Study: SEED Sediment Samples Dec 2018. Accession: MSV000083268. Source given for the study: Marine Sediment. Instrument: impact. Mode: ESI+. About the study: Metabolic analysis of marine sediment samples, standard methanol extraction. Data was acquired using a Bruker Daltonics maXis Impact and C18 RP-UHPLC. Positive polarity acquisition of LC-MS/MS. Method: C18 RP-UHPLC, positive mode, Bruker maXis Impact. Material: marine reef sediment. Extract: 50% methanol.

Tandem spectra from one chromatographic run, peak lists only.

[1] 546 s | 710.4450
ProductMz = 174.9531 200.9518 216.9202 226.9529 232.9116 242.8487 252.8756 308.2646 413.2716 497.3454 541.3708 610.6976 611.0307 666.0838 666.4188 666.7618 667.0833 706.9489 707.4589 707.9615 708.4685 710.4463
int = 2 9 3 5 3 2 2 2 5 2 3 4 3 4 4 2 2 3 15 4 25 100

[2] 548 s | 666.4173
ProductMz = 158.9641 184.8867 190.9250 200.9536 226.9484 311.2961 326.8944 336.9213 394.8785 439.2010 497.3446 541.3677 567.0109 585.4050 632.3992 641.7522 663.4288 663.9362 664.0944 664.4399 666.4189
int = 5 4 4 24 11 8 4 5 4 7 6 8 4 5 4 4 32 17 4 60 100

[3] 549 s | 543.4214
ProductMz = 64.9776 158.9605 184.8891 200.9510 216.9190 226.8779 226.9541 252.8737 256.2698 294.8582 336.9262 540.5346 543.4226
int = 1 1 1 14 1 1 2 1 1 1 1 1 100

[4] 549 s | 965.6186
ProductMz = 90.9767 158.9638 200.9541 216.9269 226.9503 307.2602 336.9245 352.9143 420.8909 430.9192 453.3249 488.8858 556.8817 816.4983 816.9863 817.4844 899.5698 900.0808 900.5753 901.0975 905.6118 965.6196
int = 4 3 5 2 13 6 2 4 2 2 2 3 2 2 3 2 7 9 5 3 3 100

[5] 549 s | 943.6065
ProductMz = 90.9778 158.9625 200.9511 216.9225 226.9506 307.2575 336.9346 472.9023 794.4789 794.9843 795.4915 856.0658 877.5638 878.0727 878.5598 879.0831 907.5912 941.5746 943.6071
int = 1 3 3 2 8 1 2 1 5 3 1 1 3 5 2 1 1 1 100

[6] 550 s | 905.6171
ProductMz = 158.9653 199.1704 200.9524 216.9225 226.9509 294.9319 307.2593 362.9286 430.9096 436.7744 834.0386 840.5461 877.5661 878.0632 901.0740 901.5906 902.0803 905.6157
int = 4 1 1 2 8 1 2 3 2 1 1 1 6 2 1 3 2 100

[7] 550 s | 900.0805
ProductMz = 90.9757 158.9634 199.1685 200.9528 216.9256 226.9498 227.2033 307.2633 352.9083 362.9238 420.9002 422.8902 488.8868 556.8690 624.8596 750.4550 750.9602 751.4540 833.5367 863.5598 897.5924 900.0789
int = 2 3 3 2 1 8 1 4 3 2 2 1 2 1 2 9 4 2 1 1 1 100

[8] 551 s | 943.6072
ProductMz = 90.9744 158.9624 200.9501 216.9234 226.9516 307.2584 320.8597 336.9324 352.8955 404.9175 472.8969 514.8871 794.4775 856.0763 856.5573 877.5660 878.0742 878.5702 879.0624 943.6022
int = 4 11 9 7 18 4 2 4 2 3 5 3 3 3 5 14 13 8 4 100

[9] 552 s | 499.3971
ProductMz = 90.9759 158.9647 184.8858 226.8808 226.9503 252.8743 320.8619 499.3971
int = 5 15 6 1 8 3 2 100

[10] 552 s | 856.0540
ProductMz = 90.9770 158.9637 199.1711 200.9510 226.9520 227.2021 242.9432 307.2669 310.9279 320.8606 336.9307 378.9161 446.9090 514.8883 706.4291 706.9341 707.4328 789.5082 818.5394 819.0427 853.5970 856.0551
int = 2 6 9 5 7 6 3 3 7 3 2 8 3 3 13 8 3 2 3 3 4 100

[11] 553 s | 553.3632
ProductMz = 158.9635 184.8882 200.9471 216.9235 284.8145 550.6277 551.2300 551.6298 553.3635
int = 6 8 3 7 3 23 3 13 100

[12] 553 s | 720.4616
ProductMz = 128.9499 140.0700 158.9599 174.9536 200.9517 226.9481 227.2002 228.2051 242.8352 252.8753 310.8352 310.9262 320.8636 321.8621 378.9198 683.4247 686.4586 687.4621 700.0896 717.5071 718.7842 720.4636
int = 1 1 1 2 2 3 2 1 1 2 1 4 2 1 3 1 2 2 1 1 15 100

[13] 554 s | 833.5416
ProductMz = 158.9637 200.9529 216.9256 226.9509 227.9546 294.9406 362.9265 430.9202 662.4044 684.4177 684.9207 763.4749 796.5299 797.0257 797.5276 830.5167 833.5395
int = 16 12 4 33 4 5 6 4 5 12 11 4 11 11 9 5 100

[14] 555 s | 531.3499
ProductMz = 90.9767 158.9635 184.8880 190.9223 192.9220 200.9536 226.9507 283.2635 531.3501
int = 6 13 8 7 6 22 7 4 100

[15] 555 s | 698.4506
ProductMz = 90.9769 158.9649 200.9537 216.9224 226.9521 227.2002 228.2031 279.1873 294.8675 661.4111 664.4413 664.9370 684.5216 695.4408 696.4239 698.4500
int = 1 2 1 1 4 3 1 1 1 1 1 1 1 1 1 100

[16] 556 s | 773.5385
ProductMz = 158.9636 200.9528 226.9513 232.9072 362.9255 404.9124 676.4413 748.4625 773.5380
int = 1 2 4 1 1 1 1 1 100

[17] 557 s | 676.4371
ProductMz = 90.9754 158.9651 200.9513 201.9572 226.9499 227.1996 228.2037 336.9243 404.9121 642.9315 656.4245 673.4309 674.4142 674.7593 676.4368
int = 1 1 11 1 1 3 1 2 1 1 1 1 1 4 100

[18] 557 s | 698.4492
ProductMz = 90.9776 158.9623 200.9525 216.9300 218.9158 226.9505 227.2015 232.9095 294.8605 362.9227 664.4400 674.7558 675.0949 675.4231 675.7607 695.4364 698.4487
int = 4 18 7 3 5 36 4 3 3 5 4 13 15 13 6 3 100

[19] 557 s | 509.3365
ProductMz = 184.8877 228.2333 256.2626 274.2684 283.2645 284.2695
int = 32 24 100 16 100 23

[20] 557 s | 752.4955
ProductMz = 158.9616 174.9538 199.1698 216.9223 218.9234 226.9506 227.2017 336.9211 342.8662 352.9005 410.8537 412.8546 704.1024 704.4470 709.3925 733.7833 748.7998 749.5005 750.4782 752.4958
int = 7 7 21 20 7 22 20 5 5 5 13 6 7 7 6 6 5 6 14 100

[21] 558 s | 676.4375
ProductMz = 64.9769 158.9658 200.9524 218.9195 226.9521 227.2010 336.9250 404.9084 639.4102 642.4408 656.0797 656.4176 656.7452 673.9124 674.7549 676.4357
int = 1 2 22 2 3 5 5 2 1 1 3 2 1 1 7 100

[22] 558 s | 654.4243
ProductMz = 226.9509 227.2021 654.4240
int = 1 3 100

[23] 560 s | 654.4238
ProductMz = 158.9625 174.9518 184.8901 200.9545 226.9506 227.1998 252.8743 612.3851 654.4238
int = 1 1 1 1 1 3 1 1 100

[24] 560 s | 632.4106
ProductMz = 158.9641 226.9522 227.2011 228.2040 612.0587 612.3877 632.4105
int = 1 1 2 1 1 1 100

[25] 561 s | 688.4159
ProductMz = 158.9634 200.9526 216.9222 218.9167 226.9499 280.8973 352.8989 612.7247 654.4317 654.9271 655.4307 685.4886 685.9435 686.0879 686.4557 686.4911
int = 14 13 32 9 47 7 6 5 20 16 7 100 9 7 68 71

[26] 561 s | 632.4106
ProductMz = 90.9762 158.9633 226.9504 227.2001 612.0496 612.3885 632.4098
int = 1 1 2 3 1 1 100

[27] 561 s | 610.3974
ProductMz = 200.9519 227.1996 336.9252 610.3975
int = 5 3 1 100

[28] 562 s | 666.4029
ProductMz = 158.9629 200.9531 226.9515 359.0338 632.4106 632.9121 633.4153 633.9205 645.7390 663.4299 664.4405
int = 6 26 11 5 100 52 23 6 4 17 23

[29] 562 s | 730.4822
ProductMz = 90.9764 158.9646 200.9528 226.9515 252.8777 307.2637 320.8637 368.8819 386.8503 388.8523 610.3961 610.8993 611.4012 698.4563 698.9410 727.5151 727.9811 728.4952 728.9738 730.4819
int = 4 6 14 17 9 5 14 3 5 10 11 8 4 6 5 4 6 3 6 100

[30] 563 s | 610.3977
ProductMz = 200.9516 227.2006 610.3972
int = 3 3 100

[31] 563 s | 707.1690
ProductMz = 158.9646 200.9523 218.9219 226.9533 232.9069 242.8412 242.9394 310.9241 336.9297 368.8853 378.9141 610.4033 676.4308 676.9424 704.0958 704.4785 704.7881 705.4487 707.1689
int = 4 8 2 7 2 2 2 1 3 2 3 5 7 3 2 1 2 3 100

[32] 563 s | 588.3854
ProductMz = 227.2006 568.0310 568.3635 588.3842
int = 2 1 1 100

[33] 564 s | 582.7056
ProductMz = 174.9505 184.8913 227.2004 228.2034 252.8750 497.3441 582.7065
int = 4 8 100 14 10 4 23

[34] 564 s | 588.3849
ProductMz = 227.2013 588.3846
int = 2 100

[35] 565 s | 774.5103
ProductMz = 90.9746 158.9623 200.9523 216.9204 226.9512 232.9121 300.9029 307.2671 336.9299 362.9276 378.9199 430.8368 430.9160 588.3878 625.3851 625.8862 626.3899 626.8909 771.5121 772.0074 772.5223 774.5082
int = 1 3 7 1 9 2 1 2 1 1 1 1 1 1 14 10 4 1 1 1 1 100

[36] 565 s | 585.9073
ProductMz = 184.8891 190.9236 200.9520 216.9268 227.1999 228.2052 252.8753 310.8317 488.2984 582.7023 582.9081 583.0364
int = 13 5 7 4 100 19 6 4 10 5 4 6

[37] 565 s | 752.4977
ProductMz = 158.9648 216.9228 218.9199 226.9506 307.2646 603.3716 603.8728 604.3759 604.8807 750.4875 752.4969
int = 1 2 1 3 1 20 10 4 1 1 100

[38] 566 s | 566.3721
ProductMz = 226.9524 227.2006 566.3716
int = 1 1 100

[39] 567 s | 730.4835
ProductMz = 90.9767 158.9641 200.9520 216.9227 226.9511 252.8769 307.2619 320.8607 321.2386 388.8534 456.8494 566.3687 581.3580 581.8605 582.3624 582.8613 727.4714 730.4842
int = 1 1 2 1 2 2 1 2 1 1 1 2 16 10 5 1 1 100

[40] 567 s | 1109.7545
ProductMz = 158.9626 200.9524 226.9508 227.2018 430.9169 1109.7535
int = 1 1 2 1 1 100

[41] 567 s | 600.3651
ProductMz = 158.9638 190.9222 200.9519 226.9528 566.3716 566.8729 567.3729 567.8776 597.4318 598.4378
int = 9 4 23 10 100 62 24 5 26 13

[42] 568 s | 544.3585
ProductMz = 200.9523 227.2014 544.3580
int = 1 1 100

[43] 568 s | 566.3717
ProductMz = 90.9770 158.9635 200.9593 226.8766 226.9515 227.1998 252.8746 282.2839 466.7814 566.3705
int = 3 8 1 1 11 2 1 1 1 100

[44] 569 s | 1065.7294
ProductMz = 226.9520 227.2008 1065.7271
int = 1 1 100

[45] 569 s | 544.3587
ProductMz = 158.9617 184.8880 200.9517 216.9220 227.2020 252.8771 312.2996 320.8653 544.3581
int = 1 1 1 1 1 1 1 1 100

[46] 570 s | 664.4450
ProductMz = 90.9756 158.9638 184.8882 190.9213 200.9530 226.9516 258.9106 264.9292 311.2944 320.8678 321.2413 336.9311 515.3203 515.8201 516.3217 516.8148 664.4449
int = 2 4 1 1 7 7 2 1 1 1 1 1 25 12 5 1 100

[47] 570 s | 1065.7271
ProductMz = 90.9755 158.9624 200.9534 216.9316 218.9204 226.9516 227.2003 320.8721 352.8929 456.8362 457.8404 524.8276 558.8648 592.7997 1021.6955 1022.7069 1065.7283
int = 2 3 4 1 2 9 2 1 2 1 1 1 1 1 4 2 100

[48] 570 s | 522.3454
ProductMz = 184.8883 200.9508 216.9211 226.9511 227.2000 252.8749 320.8622 522.3444
int = 3 1 1 1 1 2 1 100

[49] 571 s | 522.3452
ProductMz = 90.9764 184.8891 226.9487 227.1996 252.8767 320.8631 522.3448
int = 1 2 1 1 1 1 100

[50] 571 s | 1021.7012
ProductMz = 226.9503 227.2000 1021.7007
int = 1 1 100

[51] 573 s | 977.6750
ProductMz = 227.2013 977.6753
int = 1 100

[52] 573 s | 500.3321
ProductMz = 90.9760 158.9639 184.8872 226.8781 226.9516 227.2045 252.8757 320.8667 500.3316
int = 11 40 13 2 22 2 10 2 100

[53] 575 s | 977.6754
ProductMz = 90.9744 158.9616 200.9515 216.9231 218.9187 226.9502 294.9413 336.9259 362.9226 363.9308 368.8898 378.9195 420.8919 430.9122 514.8970 566.8884 572.8456 933.6382 934.6511 935.6644 975.6518 977.6744
int = 2 4 5 2 1 9 1 4 3 1 1 1 1 5 1 1 1 2 2 1 1 100

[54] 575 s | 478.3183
ProductMz = 90.9754 158.9634 184.8909 216.9223 218.9176 475.3222 478.3200
int = 32 37 32 33 28 38 100

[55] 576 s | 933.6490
ProductMz = 227.1993 933.6487
int = 1 100

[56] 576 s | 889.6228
ProductMz = 889.6226
int = 100

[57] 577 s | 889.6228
ProductMz = 227.2004 889.6231
int = 1 100

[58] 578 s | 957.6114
ProductMz = 226.9530 889.6225 890.6262 891.6324 953.6906 954.6915 955.6952 957.6193
int = 7 100 47 15 14 16 6 6

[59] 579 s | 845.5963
ProductMz = 845.5967 845.9857
int = 100 1

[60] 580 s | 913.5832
ProductMz = 845.5957 846.5985 847.6031
int = 100 45 13

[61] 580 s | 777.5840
ProductMz = 80.9480 158.9633 200.9521 216.9258 226.9524 227.1998 228.2052 232.9107 310.9286 336.9244 368.8861 378.9147 404.9173 436.8747 472.9038 479.3320 480.3423 497.3443 498.3551 744.4973 775.4948 777.5864
int = 3 11 33 5 18 16 4 4 9 11 5 6 5 3 3 5 3 18 6 6 3 100

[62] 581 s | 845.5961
ProductMz = 845.5964
int = 100

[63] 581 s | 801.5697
ProductMz = 801.5701
int = 100
